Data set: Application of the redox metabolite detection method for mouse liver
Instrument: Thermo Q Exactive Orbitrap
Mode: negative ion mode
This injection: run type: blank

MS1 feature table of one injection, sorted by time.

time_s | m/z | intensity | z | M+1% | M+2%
307 | 153.056 | 1.3e4 | - | - | -
307 | 152.044 | 1.2e4 | - | - | -
307 | 215.092 | 1.2e4 | - | - | -
308 | 112.999 | 2.1e4 | - | - | -
308 | 170.997 | 1.8e4 | - | - | -
308 | 96.970 | 1.8e4 | - | - | -
308 | 227.129 | 1.6e4 | - | - | -
308 | 251.096 | 1.4e4 | - | - | -
308 | 376.862 | 1.3e4 | - | - | -
308 | 181.992 | 1.2e4 | - | - | -
310 | 223.077 | 1.8e4 | - | - | -
310 | 170.082 | 1.7e4 | - | - | -
310 | 102.064 | 1.5e4 | - | - | -
310 | 440.861 | 1.3e4 | - | - | -
310 | 315.058 | 1.2e4 | - | - | -
310 | 126.020 | 1.1e4 | - | - | -
311 | 238.128 | 2.2e4 | - | - | -
311 | 173.118 | 1.9e4 | - | - | -
311 | 163.040 | 1.7e4 | - | - | -
311 | 206.163 | 1.5e4 | - | - | -
311 | 336.870 | 1.2e4 | - | - | -
313 | 140.035 | 2.2e4 | - | - | -
313 | 77.970 | 2.1e4 | - | - | -
313 | 213.016 | 2.0e4 | - | - | -
313 | 291.160 | 1.6e4 | - | - | -
313 | 123.020 | 1.5e4 | - | - | -
313 | 183.968 | 1.4e4 | - | - | -
313 | 139.015 | 1.4e4 | - | - | -
313 | 466.988 | 1.3e4 | - | - | -
313 | 136.970 | 1.1e4 | - | - | -
313 | 328.925 | 1.1e4 | - | - | -
314 | 153.092 | 2.2e4 | - | - | -
314 | 116.072 | 1.8e4 | - | - | -
314 | 416.843 | 1.8e4 | - | - | -
314 | 116.035 | 1.4e4 | - | - | -
314 | 394.852 | 1.3e4 | - | - | -
314 | 224.028 | 1.3e4 | - | - | -
314 | 307.195 | 1.1e4 | - | - | -
314 | 321.175 | 1.1e4 | - | - | -
316 | 86.025 | 2.1e4 | - | - | -
